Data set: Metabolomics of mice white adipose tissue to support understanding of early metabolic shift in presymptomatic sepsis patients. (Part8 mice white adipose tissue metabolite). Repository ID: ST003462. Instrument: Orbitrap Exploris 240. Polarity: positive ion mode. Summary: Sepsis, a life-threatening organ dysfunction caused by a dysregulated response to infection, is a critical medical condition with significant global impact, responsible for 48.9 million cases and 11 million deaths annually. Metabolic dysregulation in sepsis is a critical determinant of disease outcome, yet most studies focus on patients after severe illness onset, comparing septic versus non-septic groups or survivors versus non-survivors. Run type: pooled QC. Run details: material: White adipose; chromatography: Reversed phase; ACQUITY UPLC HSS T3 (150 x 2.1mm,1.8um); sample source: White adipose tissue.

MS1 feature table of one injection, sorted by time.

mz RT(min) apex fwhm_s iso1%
189.112 8.14 6.8e5 4 -
253.180 8.14 4.6e5 5 -
706.328 8.14 4.1e5 3 -
143.070 8.14 3.9e5 4 -
200.237 8.14 3.5e5 3 -
253.141 8.14 2.9e5 6 -
111.044 8.14 2.8e5 3 -
377.300 8.14 2.5e5 4 -
71.086 8.14 1.6e5 45 -
185.154 8.14 1.4e5 16 -
139.075 8.14 1.3e5 9 -
115.075 8.14 1.3e5 31 -
151.112 8.14 1.1e5 9 -
167.143 8.14 1.0e5 7 -
249.146 8.15 8.2e5 4 -
135.117 8.15 4.2e5 4 -
177.127 8.15 4.0e5 4 -
219.174 8.15 3.6e5 5 -
153.127 8.15 3.5e5 4 -
149.060 8.15 2.8e5 3 -
149.132 8.15 2.6e5 4 -
168.919 8.15 1.1e5 9 -
123.092 8.15 1.0e5 9 -
137.132 8.15 9.8e4 7 -
135.080 8.16 8.6e5 3 -
310.235 8.16 6.6e5 3 -
149.096 8.16 3.9e5 3 -
294.206 8.16 3.7e5 3 -
239.201 8.16 2.7e5 5 -
283.263 8.16 2.5e5 60 -
243.243 8.16 2.4e5 3 -
201.128 8.16 2.2e5 9 -
221.190 8.16 2.1e5 3 -
294.183 8.16 1.8e5 3 -
197.190 8.16 1.3e5 9 -
272.258 8.16 1.3e5 4 -
295.227 8.16 1.1e5 6 -
280.162 8.16 9.0e4 9 -
298.207 8.16 8.7e4 5 -
190.077 8.16 7.5e4 7 -
387.193 8.18 4.4e5 3 -
182.009 8.18 1.9e5 3 -
233.190 8.18 1.1e5 3 -
193.195 8.18 1.0e5 3 -
304.248 8.19 2.2e5 60 -
84.081 8.19 1.2e5 15 -
247.227 8.20 1.1e5 45 -
366.865 8.20 9.6e4 5 -
291.253 8.20 8.9e4 4 -
252.172 8.21 3.5e5 3 -
476.307 8.21 8.9e4 4 -
311.128 8.22 5.6e5 3 -
223.075 8.22 3.6e5 3 -
451.353 8.22 2.6e5 3 -
358.222 8.22 2.2e5 3 -
88.112 8.22 1.2e5 50 -
285.206 8.22 8.8e4 5 -
109.065 8.22 8.4e4 4 -
134.959 8.22 8.3e4 4 -
255.195 8.22 8.2e4 5 -
230.248 8.23 8.1e5 3 -
344.243 8.23 2.5e5 3 -
327.217 8.23 2.4e5 3 -
217.162 8.23 2.3e5 9 -
296.899 8.23 7.9e4 3 -
364.834 8.23 7.5e4 6 -
177.055 8.24 7.3e5 3 -
237.079 8.24 4.1e5 5 -
129.127 8.24 3.4e5 3 -
116.107 8.24 1.8e5 60 -
197.117 8.24 1.2e5 11 -
72.044 8.24 1.1e5 14 -
251.128 8.25 4.6e5 3 -
203.143 8.25 3.2e5 4 -
267.925 8.25 1.6e5 55 -
690.430 8.25 1.5e5 7 -
236.072 8.25 1.2e5 42 -
150.027 8.25 1.1e5 3 -
115.039 8.25 1.0e5 11 -
239.162 8.26 8.9e5 5 -
304.300 8.26 8.8e5 3 -
263.081 8.26 4.5e5 3 -
342.170 8.26 2.5e5 3 -
113.096 8.26 1.3e5 27 -
203.081 8.26 1.0e5 10 -
229.143 8.27 6.5e5 3 -
153.127 8.27 4.3e5 3 -
99.008 8.27 3.8e5 3 -
536.338 8.27 3.5e5 3 -
466.293 8.27 1.9e5 3 -
343.209 8.27 1.8e5 3 -
263.200 8.27 1.6e5 3 -
285.242 8.27 1.1e5 37 -
654.332 8.27 8.4e4 5 -
299.078 8.29 6.8e5 3 -
430.888 8.29 5.5e5 3 -
469.797 8.29 4.7e5 4 -
432.885 8.29 4.0e5 3 -
832.505 8.29 3.6e5 3 -
428.891 8.29 3.3e5 3 -
225.043 8.29 3.1e5 3 -
281.051 8.29 3.0e5 3 -
251.200 8.29 2.8e5 51 -
452.870 8.29 2.6e5 3 -
353.049 8.29 2.6e5 3 -
346.135 8.29 2.5e5 3 -
454.867 8.29 1.8e5 3 -
127.112 8.29 1.2e5 27 -
725.521 8.29 9.8e4 14 -
268.227 8.30 7.9e5 4 -
744.453 8.30 5.6e5 3 -
700.427 8.30 4.9e5 3 -
656.401 8.30 4.8e5 3 -
612.374 8.30 3.6e5 3 -
290.209 8.30 2.6e5 5 -
243.195 8.30 2.2e5 7 -
100.112 8.30 1.5e5 53 -
269.247 8.30 1.4e5 50 -
565.567 8.30 7.5e4 7 -
733.452 8.31 1.9e5 8 -
221.190 8.31 1.2e5 3 -
281.210 8.31 8.8e4 11 -
325.201 8.32 6.3e5 3 -
711.440 8.32 2.6e5 5 70
667.414 8.33 8.4e5 4 72
689.427 8.33 5.3e5 4 67
185.154 8.33 4.7e5 4 -
167.143 8.33 3.7e5 4 -
337.271 8.33 3.4e5 12 -
567.364 8.33 3.0e5 4 -
279.195 8.33 2.4e5 3 -
267.157 8.33 2.0e5 3 -
444.807 8.33 1.1e5 49 -
91.054 8.33 1.0e5 28 -
121.101 8.34 2.2e5 10 -
265.156 8.34 1.9e5 6 -
244.227 8.34 1.5e5 8 -
447.346 8.34 1.5e5 56 -
783.569 8.34 1.4e5 3 -
258.243 8.34 1.2e5 3 -
378.813 8.34 1.2e5 50 -
368.425 8.34 1.1e5 11 -
282.883 8.34 1.0e5 40 -
123.092 8.34 9.3e4 3 -
285.206 8.34 9.0e4 3 -
310.201 8.35 7.4e5 3 -
135.117 8.35 6.9e5 4 -
153.127 8.35 5.6e5 3 -
315.157 8.35 3.5e5 3 -
391.284 8.35 3.2e5 60 -
237.185 8.35 2.9e5 8 -
264.873 8.35 2.7e5 77 -
107.086 8.35 1.8e5 12 -
223.206 8.35 1.7e5 3 -
97.065 8.35 1.7e5 16 -
151.148 8.35 1.5e5 6 -
315.289 8.35 1.2e5 11 -
168.919 8.35 1.2e5 28 -
128.071 8.35 9.7e4 37 -
332.860 8.35 9.2e4 28 -
93.070 8.35 8.0e4 7 -
221.117 8.36 5.5e5 4 -
272.258 8.36 4.5e5 4 -
460.781 8.36 2.9e5 5 -
964.584 8.36 2.3e5 3 -
295.226 8.36 1.4e5 18 -
298.877 8.36 1.3e5 49 -
125.096 8.36 1.1e5 33 -
372.893 8.36 8.5e4 13 -
876.532 8.37 7.4e5 4 46
920.557 8.37 4.5e5 3 56
211.169 8.37 4.1e5 11 -
307.248 8.37 2.9e5 5 -
115.039 8.37 2.3e5 3 -
416.756 8.37 2.2e5 3 -
438.769 8.37 1.5e5 3 -
512.795 8.37 1.1e5 6 -
248.900 8.37 1.1e5 37 -
134.959 8.37 9.9e4 4 -
548.504 8.37 9.6e4 28 -
230.183 8.37 9.4e4 9 -
175.096 8.38 7.8e5 4 -
403.257 8.38 6.0e5 4 66
101.023 8.38 4.9e5 3 -
119.034 8.38 3.8e5 3 -
269.173 8.38 3.1e5 3 -
392.243 8.38 2.4e5 3 -
157.086 8.38 1.9e5 3 -
219.138 8.38 1.1e5 12 -
335.220 8.38 1.0e5 4 -
480.296 8.39 7.1e5 3 -
436.269 8.39 3.9e5 3 -
399.235 8.39 9.7e4 28 -
382.300 8.39 9.5e4 14 -
263.889 8.41 1.3e5 50 -
120.102 8.41 1.1e5 24 -
225.132 8.41 1.0e5 24 -
289.179 8.41 8.7e4 6 -
478.293 8.42 3.9e5 3 -
367.257 8.42 3.8e5 3 -
353.266 8.42 2.8e5 58 -
130.086 8.42 1.3e5 51 -
190.077 8.42 9.1e4 5 -
86.060 8.43 2.7e5 5 -
233.154 8.43 1.8e5 5 -
281.117 8.43 1.4e5 3 -
104.071 8.43 1.2e5 3 -
211.133 8.43 1.1e5 23 -
139.112 8.43 8.4e4 8 -
183.102 8.44 5.1e5 5 -
256.191 8.44 4.6e5 3 -
330.227 8.44 3.2e5 3 -
296.222 8.44 2.9e5 3 -
165.091 8.44 2.4e5 5 -
216.196 8.44 1.5e5 3 -
415.211 8.44 1.3e5 6 -
211.206 8.44 1.1e5 21 -
163.112 8.44 8.6e4 11 -
285.206 8.44 7.4e4 5 -
310.201 8.45 7.6e5 3 21
205.159 8.45 7.5e5 3 -
135.080 8.45 4.4e5 5 -
368.301 8.45 3.7e5 3 -
315.157 8.45 1.7e5 3 -
121.065 8.45 1.4e5 3 -
311.221 8.45 8.3e4 5 -
295.190 8.45 7.1e4 3 -
265.180 8.46 2.2e5 5 -
175.090 8.46 8.7e4 7 -
175.148 8.46 7.9e4 9 -
98.079 8.46 7.5e4 5 -
301.249 8.47 6.9e5 3 -
289.194 8.47 2.3e5 3 -
297.082 8.47 9.7e4 21 -
72.044 8.47 9.1e4 21 -
151.112 8.47 9.0e4 27 -
285.298 8.47 8.2e4 4 -
331.188 8.48 7.6e5 4 19
165.055 8.48 4.2e5 4 -
253.143 8.48 3.5e5 4 -
197.081 8.48 2.5e5 4 -
347.162 8.48 1.6e5 3 -
251.186 8.48 1.3e5 50 -
200.173 8.48 1.1e5 24 -
235.133 8.48 1.0e5 3 -
203.081 8.48 9.9e4 7 -
144.065 8.48 8.3e4 19 -
240.232 8.49 4.9e5 3 -
450.771 8.49 2.0e5 7 46
158.154 8.49 9.9e4 22 -
476.307 8.49 8.9e4 22 -
158.096 8.49 8.8e4 23 -
365.278 8.50 8.7e5 3 -
293.175 8.50 1.7e5 4 -
186.185 8.52 4.2e5 3 -
279.195 8.52 1.4e5 5 -
301.141 8.52 1.2e5 50 -
280.248 8.53 8.5e5 3 -
238.144 8.53 7.0e5 3 -
263.222 8.53 4.6e5 4 -
320.243 8.53 3.9e5 6 -
294.206 8.53 3.8e5 4 -
315.135 8.53 3.2e5 4 -
175.112 8.53 1.1e5 3 -
725.522 8.53 1.0e5 7 -
146.974 8.53 9.8e4 24 -
313.330 8.53 9.6e4 16 -
283.226 8.53 8.4e4 7 -
123.092 8.53 8.3e4 22 -
84.044 8.53 7.8e4 19 -
200.128 8.53 7.8e4 20 -
230.211 8.54 4.2e5 4 -
335.219 8.54 1.7e5 4 -
367.245 8.54 1.6e5 5 -
313.237 8.54 1.4e5 6 -
215.164 8.54 1.2e5 12 -
103.075 8.54 1.0e5 14 -
309.242 8.54 8.4e4 5 -
565.567 8.54 7.8e4 7 -
127.075 8.54 7.7e4 16 -
327.253 8.55 1.4e5 6 -
288.922 8.55 9.8e4 26 -
99.080 8.55 8.8e4 22 -
241.179 8.55 7.6e4 7 -
253.214 8.56 2.2e5 9 -
594.396 8.56 1.5e5 3 -
90.091 8.56 1.3e5 52 -
263.200 8.56 9.3e4 7 -
230.183 8.56 7.5e4 9 -
281.173 8.57 9.6e4 6 -
219.195 8.57 8.1e4 4 -
139.075 8.57 7.3e4 14 -
258.214 8.57 7.2e4 7 -
603.369 8.58 8.5e4 4 -
537.330 8.59 1.2e5 3 -
87.077 8.60 2.1e5 14 -
559.343 8.60 1.2e5 4 61
291.253 8.60 9.2e4 22 -
185.154 8.60 8.8e4 10 -
89.085 8.60 7.7e4 18 -
285.206 8.60 7.3e4 5 -
256.300 8.61 8.4e5 5 16
241.216 8.61 1.9e5 16 -
246.862 8.61 7.8e4 9 -
175.090 8.62 8.1e4 13 -
472.780 8.62 7.8e4 5 -
415.211 8.62 7.1e4 7 -
213.185 8.64 1.9e5 25 -
183.078 8.64 1.3e5 43 -
279.195 8.64 1.1e5 4 -
225.148 8.64 9.6e4 22 -
99.044 8.64 9.0e4 23 -
332.331 8.65 1.2e5 3 -
372.893 8.65 8.7e4 13 -
281.138 8.65 8.2e4 3 -
247.167 8.66 1.9e5 5 -
337.246 8.66 1.7e5 6 -
255.123 8.66 1.7e5 3 -
426.319 8.66 1.3e5 3 -
341.244 8.66 1.1e5 7 -
84.081 8.66 1.0e5 27 -
364.834 8.66 8.9e4 22 -
267.157 8.67 7.8e5 3 -
189.112 8.67 7.2e5 3 -
129.055 8.67 6.5e5 3 -
87.044 8.67 6.0e5 3 -
101.060 8.67 3.2e5 5 -
698.264 8.67 2.3e5 58 34
87.084 8.67 2.2e5 13 -
316.321 8.67 1.9e5 5 -
233.190 8.67 1.1e5 6 -
323.222 8.68 1.3e5 3 -
144.983 8.68 7.5e4 5 -
495.224 8.68 7.2e4 5 -
297.204 8.69 5.8e5 60 -
297.242 8.69 5.1e5 3 -
279.232 8.69 4.6e5 4 -
337.235 8.69 4.2e5 3 -
315.253 8.69 3.4e5 3 -
683.294 8.69 1.8e5 55 -
125.032 8.69 7.8e4 5 -
332.280 8.70 5.0e5 3 -
382.295 8.70 4.3e5 3 -
181.159 8.70 1.7e5 4 -
499.314 8.70 1.3e5 14 -
512.795 8.70 9.3e4 5 -
520.333 8.70 7.5e4 17 -
315.264 8.71 8.9e5 6 16
163.148 8.71 1.3e5 6 -
413.266 8.71 1.0e5 37 -
221.190 8.73 2.0e5 5 -
173.078 8.73 1.2e5 28 -
288.253 8.75 3.7e5 5 -
186.185 8.75 2.3e5 4 -
281.210 8.75 9.2e4 4 -
190.077 8.75 8.8e4 13 -
466.294 8.75 8.6e4 4 -
310.236 8.75 8.1e4 3 -
279.204 8.76 3.8e5 3 -
255.232 8.76 1.6e5 57 -
553.407 8.76 1.3e5 12 -
343.154 8.76 1.3e5 3 -
119.086 8.76 1.1e5 10 -
682.290 8.77 6.3e5 59 -
219.174 8.77 5.3e5 5 -
212.201 8.77 5.0e5 3 -
98.984 8.77 3.9e5 3 -
211.109 8.77 3.2e5 3 -
177.127 8.77 3.1e5 3 -
163.075 8.77 3.1e5 6 -
193.122 8.77 1.8e5 3 -
332.292 8.77 1.7e5 4 -
425.775 8.77 1.5e5 9 -
425.363 8.77 1.1e5 28 -
167.091 8.78 2.2e5 59 -
474.354 8.80 5.1e5 5 -
758.570 8.80 4.2e5 88 58
452.280 8.80 3.7e5 5 -
516.268 8.80 3.3e5 3 -
890.543 8.80 3.1e5 3 102
287.148 8.80 1.9e5 6 -
582.237 8.80 1.6e5 5 -
513.244 8.81 8.0e5 3 -
646.437 8.81 6.9e5 3 55
657.427 8.81 6.6e5 3 120
509.389 8.81 6.3e5 3 -
107.588 8.81 6.0e5 3 -
497.272 8.81 5.4e5 4 -
846.609 8.81 5.3e5 3 -
394.303 8.81 5.0e5 3 -
431.319 8.81 4.9e5 3 -
94.292 8.81 4.7e5 3 -
901.534 8.81 4.1e5 3 -
878.546 8.81 3.9e5 3 -
107.586 8.81 3.5e5 4 -
499.264 8.81 3.4e5 4 -
210.668 8.81 3.0e5 3 -
498.257 8.81 3.0e5 3 -
782.570 8.81 2.9e5 6 -
682.493 8.81 2.1e5 7 -
